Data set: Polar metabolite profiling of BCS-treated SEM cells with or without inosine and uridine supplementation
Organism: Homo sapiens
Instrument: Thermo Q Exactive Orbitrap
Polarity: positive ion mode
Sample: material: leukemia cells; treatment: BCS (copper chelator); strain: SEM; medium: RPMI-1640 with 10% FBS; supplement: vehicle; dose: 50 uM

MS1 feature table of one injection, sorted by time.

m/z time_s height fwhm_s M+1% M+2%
548.371 113 4.4e5 8 - -
617.397 114 8.7e5 10 172 -
84.285 114 8.4e5 30 - -
667.944 114 8.2e5 9 - -
840.570 114 7.4e5 34 - -
803.052 114 6.6e5 13 - -
633.078 114 6.4e5 15 - -
568.376 114 6.3e5 13 103 -
676.301 114 6.1e5 11 - -
824.014 114 6.0e5 14 - -
853.048 114 5.9e5 11 - -
795.569 114 5.5e5 18 - -
905.121 114 5.2e5 12 - -
625.896 114 5.0e5 5 - -
742.983 115 8.6e5 25 - -
813.540 115 8.5e5 20 - -
812.544 115 8.4e5 18 - -
730.459 115 7.6e5 23 - -
299.161 115 6.9e5 21 - -
623.416 115 6.3e5 14 - -
897.123 115 5.5e5 11 - -
940.100 115 5.2e5 7 - -
492.346 115 4.9e5 8 - -
815.515 117 8.5e5 23 84 -
802.000 117 8.0e5 22 84 -
822.537 117 8.0e5 24 - -
754.535 117 7.3e5 29 - -
89.842 117 7.2e5 36 - -
470.332 117 6.9e5 16 - -
793.557 117 5.0e5 25 - -
87.511 118 8.7e5 38 - -
725.530 118 8.2e5 49 - -
690.460 118 8.1e5 19 - -
920.611 118 7.9e5 17 - -
823.510 118 7.6e5 16 - -
699.471 118 7.3e5 16 - -
598.062 118 6.4e5 13 - -
125.000 118 6.4e5 45 - -
791.522 118 6.3e5 14 101 -
878.605 118 6.0e5 18 - -
352.160 118 5.9e5 23 - -
880.586 118 5.7e5 15 - -
840.641 118 5.4e5 21 - -
86.951 118 4.8e5 13 - -
815.557 118 4.1e5 8 - -
678.469 119 8.5e5 21 - -
774.483 119 8.3e5 13 - -
762.524 119 8.1e5 32 - -
698.956 119 8.0e5 19 - -
605.550 119 7.3e5 30 - -
804.555 119 6.1e5 13 - -
818.510 119 6.1e5 23 - -
860.613 119 5.1e5 18 - -
531.325 120 7.8e5 24 - -
622.408 120 6.6e5 15 - -
822.634 120 6.6e5 17 - -
612.736 120 6.4e5 17 - -
700.571 120 6.3e5 23 - -
740.522 120 5.6e5 28 - -
846.538 120 5.2e5 8 - -
343.187 121 8.8e5 19 - -
919.601 121 8.3e5 33 - -
453.368 121 7.8e5 32 - -
90.066 121 7.7e5 39 - -
614.446 121 7.7e5 23 - -
767.576 121 7.6e5 38 - -
654.440 121 7.5e5 23 - -
426.306 121 7.0e5 32 - -
556.871 121 6.7e5 19 - -
730.573 121 6.5e5 16 - -
720.552 121 6.3e5 23 - -
827.503 121 6.2e5 21 - -
538.519 121 5.7e5 17 - -
84.507 121 5.2e5 54 - -
772.492 121 5.1e5 10 - -
602.408 121 4.8e5 13 - -
368.263 121 4.7e5 14 - -
862.535 121 4.6e5 11 - -
81.505 121 4.6e5 10 - -
642.404 121 4.3e5 9 - -
776.580 122 8.8e5 31 - -
702.564 122 8.5e5 25 - -
956.561 122 8.5e5 19 - -
78.174 122 8.4e5 25 - -
543.006 122 7.7e5 34 - -
820.620 122 7.3e5 37 - -
692.557 122 7.2e5 31 - -
870.522 122 7.1e5 23 - -
814.685 122 6.8e5 18 - -
731.605 122 6.2e5 15 - -
87.735 122 5.7e5 18 - -
814.555 123 8.7e5 31 - -
442.005 123 7.6e5 18 - -
798.597 123 7.1e5 36 - -
780.588 125 7.2e5 37 - -
761.963 125 6.5e5 8 - -
254.211 126 7.0e5 19 - -
390.733 126 6.7e5 18 - -
601.038 126 6.5e5 13 - -
586.697 126 6.1e5 26 - -
435.316 126 6.0e5 24 - -
778.570 127 5.9e5 55 - -
74.711 127 5.7e5 16 - -
72.265 127 5.2e5 16 - -
689.557 127 5.1e5 10 - -
115.075 127 5.1e5 37 - -
828.516 128 7.6e5 19 - -
209.154 128 6.9e5 51 - -
412.746 128 5.8e5 14 - -
872.994 128 5.5e5 11 - -
751.543 129 6.5e5 54 - -
227.164 130 6.7e5 11 - -
72.041 130 6.2e5 15 - -
502.041 130 6.0e5 31 - -
76.933 130 5.5e5 13 - -
812.543 130 4.9e5 16 - -
607.874 131 7.4e5 15 - -
445.288 131 7.2e5 13 - -
309.126 131 6.1e5 13 - -
370.279 131 6.1e5 17 - -
163.148 131 5.8e5 14 - -
371.326 131 5.7e5 9 - -
277.200 131 5.7e5 9 - -
315.122 133 7.7e5 18 - -
809.021 133 5.5e5 15 - -
240.196 133 5.3e5 16 - -
585.861 133 5.2e5 17 - -
474.291 134 8.3e5 18 - -
302.243 134 7.2e5 43 - -
255.185 134 7.1e5 22 - -
166.159 134 6.6e5 6 - -
184.170 134 6.5e5 37 - -
192.138 134 6.2e5 11 - -
357.087 134 6.0e5 20 - -
163.133 136 8.0e5 16 - -
335.222 136 7.5e5 24 - -
243.099 136 7.0e5 6 - -
256.227 136 5.7e5 30 - -
719.540 136 5.2e5 34 - -
836.545 136 5.0e5 11 - -
240.232 136 4.5e5 7 - -
352.132 136 3.9e5 5 - -
258.170 137 7.7e5 15 - -
225.196 137 7.2e5 32 - -
422.262 137 6.8e5 21 - -
468.818 137 6.8e5 23 - -
237.169 137 6.6e5 16 - -
175.148 137 6.2e5 39 - -
181.159 137 6.0e5 17 - -
402.233 137 5.8e5 13 - -
201.160 137 5.7e5 30 - -
170.154 137 5.3e5 14 - -
452.277 137 5.2e5 11 - -
797.586 137 5.1e5 25 - -
333.206 137 4.7e5 11 - -
876.587 137 4.0e5 8 - -
260.185 138 8.7e5 47 - -
239.128 138 6.9e5 14 - -
469.293 138 6.4e5 17 - -
411.222 138 6.4e5 16 - -
327.201 138 5.0e5 9 - -
632.743 138 4.5e5 10 - -
193.144 139 7.6e5 15 - -
384.222 139 6.5e5 20 - -
743.497 139 4.9e5 11 - -
720.552 141 5.5e5 23 - -
822.635 141 4.6e5 21 - -
771.569 141 3.8e5 36 - -
872.993 142 4.5e5 17 - -
337.329 142 4.3e5 26 - -
211.096 143 6.1e5 31 - -
435.315 143 4.4e5 16 - -
538.520 143 4.0e5 26 - -
87.735 143 3.4e5 40 - -
453.041 144 4.8e5 10 - -
206.075 144 4.4e5 29 - -
277.200 144 3.4e5 29 - -
254.211 145 4.5e5 23 - -
299.161 145 4.3e5 7 - -
202.144 146 4.3e5 10 - -
169.086 146 3.9e5 14 - -
272.222 146 3.7e5 28 - -
609.398 147 5.9e5 11 - -
282.279 147 4.6e5 30 - -
156.138 147 4.5e5 30 - -
740.522 147 4.3e5 10 - -
367.196 147 4.0e5 37 - -
654.430 147 3.5e5 8 - -
412.389 147 3.4e5 26 - -
628.536 147 3.3e5 15 - -
314.180 149 6.9e5 11 - -
194.081 149 6.8e5 17 - -
370.279 149 4.0e5 25 - -
180.102 149 4.0e5 6 - -
708.542 149 3.7e5 10 - -
393.159 150 6.2e5 29 - -
172.133 150 5.3e5 38 - -
196.097 150 5.1e5 14 - -
330.336 150 5.0e5 41 - -
661.423 150 4.4e5 17 - -
403.305 150 4.0e5 36 - -
163.148 150 3.8e5 28 - -
161.046 150 3.3e5 9 - -
739.951 150 3.1e5 8 - -
192.138 151 5.1e5 17 - -
212.149 151 4.6e5 16 - -
192.159 152 8.2e5 14 - -
133.086 152 5.7e5 31 - -
151.087 152 5.5e5 17 - -
423.275 152 4.1e5 21 - -
135.101 152 3.6e5 13 - -
840.641 152 3.4e5 8 - -
674.285 152 2.7e5 6 - -
72.041 152 2.5e5 8 - -
228.159 153 5.4e5 36 - -
125.096 153 3.9e5 23 - -
150.027 153 3.1e5 26 - -
205.086 154 5.8e5 49 - -
200.164 154 4.2e5 39 - -
736.575 154 4.1e5 32 - -
417.020 156 8.6e5 22 - -
135.080 156 3.3e5 22 - -
153.091 157 5.0e5 24 - -
270.154 157 4.7e5 26 - -
124.112 158 6.0e5 21 - -
429.252 158 3.7e5 5 - -
691.935 158 3.0e5 9 - -
136.112 159 3.1e5 30 - -
155.107 159 3.0e5 23 - -
411.222 159 3.0e5 14 - -
603.394 160 5.0e5 13 - -
327.201 160 2.6e5 8 - -
548.504 160 2.6e5 28 - -
721.591 160 2.5e5 29 - -
253.128 162 7.0e5 22 - -
89.060 162 5.0e5 31 - -
181.026 162 4.2e5 8 - -
169.097 162 3.4e5 12 - -
572.021 164 4.5e5 7 - -
543.005 164 3.2e5 8 - -
150.128 164 2.5e5 30 - -
286.248 164 2.3e5 20 - -
130.086 165 5.8e5 14 - -
138.091 165 5.1e5 14 - -
183.102 165 2.2e5 15 - -
170.045 166 6.8e5 13 - -
100.076 166 3.0e5 13 - -
312.114 166 2.7e5 39 - -
135.102 166 2.6e5 14 - -
208.154 166 2.0e5 13 - -
188.055 167 4.4e5 15 - -
296.131 168 8.2e5 84 - -
239.139 168 3.8e5 36 - -
190.050 168 2.8e5 40 - -
422.977 168 2.6e5 24 - -
104.070 168 2.5e5 63 - -
224.164 168 2.3e5 14 - -
144.066 169 3.2e5 22 - -
359.371 169 1.9e5 9 - -
276.195 171 6.0e5 69 - -
203.175 171 5.1e5 17 - -
822.635 171 2.4e5 12 - -
126.055 171 2.3e5 13 - -
147.092 171 2.3e5 23 - -
708.544 171 2.3e5 18 - -
797.586 171 2.3e5 26 - -
395.399 171 2.2e5 28 - -
478.953 172 6.8e5 30 - -
840.643 172 2.7e5 25 - -
256.093 172 2.6e5 9 - -
139.075 172 2.6e5 14 - -
705.525 172 2.3e5 15 - -
202.144 172 2.1e5 13 - -
294.054 173 5.2e5 36 - -
155.081 173 3.8e5 9 - -
214.144 173 2.4e5 13 - -
702.563 173 2.1e5 17 - -
86.951 173 1.9e5 9 - -
482.405 173 1.8e5 6 - -
270.103 174 4.2e5 44 - -
502.041 174 4.2e5 33 - -
681.482 174 2.2e5 28 - -
283.078 174 2.2e5 36 - -
479.945 175 7.6e5 31 - -
461.358 175 5.8e5 39 - -
174.112 175 3.3e5 29 - -
720.551 175 3.3e5 26 - -
722.507 175 2.0e5 21 - -
209.102 176 6.3e5 24 - -
156.102 176 4.7e5 22 - -
795.570 176 2.8e5 37 - -
124.039 176 2.5e5 14 - -
776.554 176 2.3e5 28 - -
102.091 176 2.2e5 12 - -
314.181 177 3.4e5 20 - -
167.093 177 2.1e5 16 - -
310.110 177 1.6e5 5 - -
482.905 179 4.3e5 13 - -
128.107 179 3.5e5 41 - -
815.696 179 1.9e5 18 - -
771.607 179 1.9e5 22 - -
876.921 179 1.7e5 15 - -
846.903 180 5.8e5 17 44 31
311.073 180 3.2e5 13 - -
445.733 180 2.4e5 11 - -
188.092 180 2.3e5 16 - -
213.098 180 2.3e5 26 - -
755.493 180 2.1e5 10 103 -
394.352 180 2.0e5 53 - -
102.055 181 3.6e5 14 - -
487.005 181 2.9e5 21 - -
698.456 181 2.7e5 16 - -
410.373 181 2.3e5 14 - -
172.141 181 1.5e5 45 - -
875.917 182 4.3e5 17 - -
217.071 182 2.3e5 13 - -
171.113 183 6.9e5 92 - -
438.378 183 2.5e5 51 - -
874.057 183 1.9e5 11 - -
918.596 183 1.7e5 11 - -
428.951 184 3.5e5 28 - -
315.088 184 2.6e5 20 - -
111.493 184 2.6e5 43 - -
446.220 184 2.3e5 16 - -
711.467 184 1.6e5 7 - -
420.319 184 1.5e5 22 - -
309.126 185 5.7e5 43 - -
842.952 185 3.4e5 46 - -
721.505 185 2.6e5 25 - -
631.914 185 2.3e5 13 - -
498.645 185 2.2e5 6 - -
121.040 185 1.9e5 17 - -
140.082 185 1.8e5 13 - -
195.076 185 1.8e5 31 - -
119.090 185 1.7e5 40 - -
742.536 185 1.4e5 31 - -
184.170 185 1.3e5 14 - -
368.264 187 1.4e5 7 - -
123.080 187 1.4e5 7 - -
446.226 188 3.9e5 25 - -
202.180 188 3.8e5 21 - -
532.385 188 3.3e5 29 - -
149.071 188 2.1e5 29 - -
147.076 188 2.0e5 8 - -
477.309 188 1.4e5 13 - -
757.473 188 1.4e5 8 - -
153.091 188 1.2e5 8 - -
793.592 188 1.2e5 6 - -
445.725 189 4.1e5 22 - -
71.939 189 3.5e5 23 - -
412.936 189 3.2e5 30 - -
446.235 189 2.9e5 17 - -
214.071 189 1.8e5 13 - -
445.036 189 1.7e5 10 - -
411.944 190 4.0e5 46 - -
184.097 190 2.1e5 43 - -
708.487 190 1.5e5 44 - -
146.117 191 2.0e5 18 - -
422.337 191 1.5e5 36 - -
128.070 191 1.4e5 54 - -
186.095 192 5.3e5 15 - -
605.550 192 1.4e5 11 - -
71.939 194 4.0e5 13 - -
197.128 195 2.2e5 15 - -
246.114 195 1.6e5 28 - -
520.509 195 1.6e5 18 - -
496.303 195 1.5e5 10 - -
247.088 195 1.5e5 56 - -
322.295 195 1.1e5 9 - -
230.248 195 1.1e5 7 - -
102.091 196 1.7e5 32 - -
565.363 196 1.4e5 11 - -
222.122 196 1.4e5 7 - -
435.939 197 1.5e5 86 - -
191.139 197 1.3e5 9 - -
256.227 197 1.1e5 23 - -
202.107 198 4.1e5 45 - -
650.467 198 2.0e5 40 - -
72.050 198 1.7e5 29 - -
180.175 198 1.6e5 22 - -
343.113 199 7.8e5 32 - -
198.087 199 5.9e5 39 - -
152.071 199 5.3e5 14 - -
134.060 199 1.5e5 11 - -
721.591 199 1.3e5 7 - -
310.129 199 1.2e5 14 - -
328.109 199 1.1e5 51 - -
255.043 200 7.5e5 8 - -
101.071 200 2.7e5 15 - -
150.055 200 2.2e5 20 - -
755.493 200 1.7e5 8 - -
123.080 200 1.5e5 17 - -
116.070 200 1.3e5 23 - -
491.983 202 5.2e5 148 - -
126.055 202 1.6e5 15 - -
607.372 202 1.6e5 14 - -
245.095 203 2.9e5 37 - -
90.066 203 1.2e5 23 - -
722.508 203 1.1e5 6 - -
332.330 204 2.8e5 33 - -
